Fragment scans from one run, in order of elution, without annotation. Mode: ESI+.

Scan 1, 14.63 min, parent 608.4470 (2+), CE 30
87.044=244,89.060=295,99.080=104,101.060=201,115.075=285,117.091=1000,133.086=182,175.133=511,233.175=274,908.650=113

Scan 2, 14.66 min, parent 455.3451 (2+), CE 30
67.883=238,71.086=769,85.101=750,87.044=223,89.060=1000,101.060=128,117.091=171,133.086=565,177.113=176,636.418=215

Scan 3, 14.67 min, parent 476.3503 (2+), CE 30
71.086=60,87.044=1000,89.060=78,99.080=104,101.096=59,115.075=168,117.091=462,175.133=178,233.175=146,702.498=56

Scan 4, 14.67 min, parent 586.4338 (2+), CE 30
87.044=257,89.060=204,99.080=113,101.060=235,115.075=341,117.091=1000,133.086=199,175.133=512,233.175=312,864.623=117

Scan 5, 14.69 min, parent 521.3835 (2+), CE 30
85.101=983,87.044=263,89.060=1000,117.091=360,133.086=458,141.164=247,177.112=155,710.451=344,768.495=374,826.533=173

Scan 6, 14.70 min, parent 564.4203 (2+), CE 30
87.044=232,89.060=199,99.080=119,101.060=173,115.075=290,117.091=1000,133.086=108,175.133=526,233.175=315,291.218=102

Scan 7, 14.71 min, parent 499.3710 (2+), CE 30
71.086=798,85.101=987,87.044=288,89.060=1000,117.091=270,133.086=563,141.164=168,177.112=157,666.427=269,724.470=290

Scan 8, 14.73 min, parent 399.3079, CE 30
149.024=7,399.308=1000

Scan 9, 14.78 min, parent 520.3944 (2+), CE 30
87.044=180,97.424=110,99.081=100,108.086=80,115.076=187,117.091=1000,175.133=591,204.154=91,233.175=393,291.216=157

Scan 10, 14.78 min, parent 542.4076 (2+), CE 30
87.044=269,89.060=155,99.081=101,101.060=151,115.075=255,117.091=1000,133.086=103,175.133=488,233.175=289,524.504=188

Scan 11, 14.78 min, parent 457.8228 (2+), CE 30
71.086=594,85.101=852,89.060=197,117.091=184,583.329=658,584.335=233,641.372=1000,642.375=308,699.417=267,700.417=191

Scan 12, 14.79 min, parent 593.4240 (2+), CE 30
87.044=1000,89.060=133,115.076=142,117.091=256,133.086=78,175.132=113,233.175=83,529.298=87,570.325=81,593.425=76

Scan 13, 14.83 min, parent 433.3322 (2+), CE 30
71.086=466,85.101=719,87.044=245,89.060=794,97.426=1000,117.091=175,133.086=671,217.848=178,519.497=184,772.229=251

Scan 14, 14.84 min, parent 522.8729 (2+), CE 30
81.031=372,115.075=268,117.091=1000,175.133=324,186.124=538,679.462=409,737.501=708,795.546=505,796.550=272,853.588=365

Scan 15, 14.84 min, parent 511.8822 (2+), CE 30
85.101=169,87.044=256,89.060=216,101.060=148,108.086=163,115.075=260,117.091=1000,133.086=188,175.133=657,233.175=418

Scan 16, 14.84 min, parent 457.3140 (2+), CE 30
81.266=334,95.086=351,97.421=1000,97.428=735,103.161=391,163.149=323,223.090=361,411.359=869,771.363=488,884.090=354

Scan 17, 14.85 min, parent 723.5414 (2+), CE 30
110.037=300,115.075=651,117.091=1000,133.086=396,157.122=268,175.133=666,206.058=218,233.175=544,291.217=253,723.531=255

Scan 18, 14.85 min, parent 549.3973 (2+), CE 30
87.044=1000,89.060=96,101.060=70,101.096=51,115.076=127,117.091=188,157.123=61,175.133=103,203.128=77,233.175=69

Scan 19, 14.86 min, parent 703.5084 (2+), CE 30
101.060=127,110.036=199,115.075=389,117.091=1000,133.086=458,175.133=439,177.113=118,184.073=293,193.049=163,233.175=249

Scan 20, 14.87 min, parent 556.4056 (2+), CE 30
85.101=361,87.044=560,89.060=577,115.075=532,117.091=1000,131.070=573,133.086=309,175.133=591,233.176=336,283.262=217

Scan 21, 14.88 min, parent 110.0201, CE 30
55.359=966,56.611=990,62.509=1000

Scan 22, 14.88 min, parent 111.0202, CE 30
53.984=1000,62.994=929,64.032=790,68.045=793,70.046=862,89.867=991,96.062=756,97.904=788,102.015=876,108.876=887

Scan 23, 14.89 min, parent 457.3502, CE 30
115.036=216,186.923=17,189.816=19,192.957=17,457.353=1000

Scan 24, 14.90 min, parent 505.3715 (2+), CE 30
87.044=1000,101.060=488,115.075=236,117.091=902,157.123=119,175.133=392,233.176=285,702.502=108,760.538=175,818.581=104

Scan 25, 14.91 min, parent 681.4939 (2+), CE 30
101.060=156,115.075=420,117.091=1000,119.085=273,133.086=295,175.133=526,193.049=230,206.057=129,233.175=275,681.494=177

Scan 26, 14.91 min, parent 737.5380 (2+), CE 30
110.036=361,115.075=634,117.091=1000,133.086=546,149.023=186,157.123=293,175.133=720,193.049=285,206.057=210,233.175=320

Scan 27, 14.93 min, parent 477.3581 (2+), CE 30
68.747=250,68.751=246,71.086=424,85.101=650,87.044=168,89.060=1000,97.424=253,133.086=449,177.113=245,622.394=167

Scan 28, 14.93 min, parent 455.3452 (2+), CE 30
67.860=208,67.864=267,71.086=716,85.101=718,89.060=1000,97.425=280,117.091=269,133.086=585,578.377=207,636.418=258

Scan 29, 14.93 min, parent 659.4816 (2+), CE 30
99.080=111,101.060=114,110.036=106,115.075=385,117.091=1000,133.086=288,175.133=585,233.175=325,952.680=106,1010.712=105

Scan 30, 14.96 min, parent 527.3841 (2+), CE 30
85.101=136,87.044=1000,89.060=177,97.424=132,99.080=62,115.075=113,117.091=161,133.086=105,175.133=108,233.174=68

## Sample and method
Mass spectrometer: Thermo Scientific Q Exactive Plus
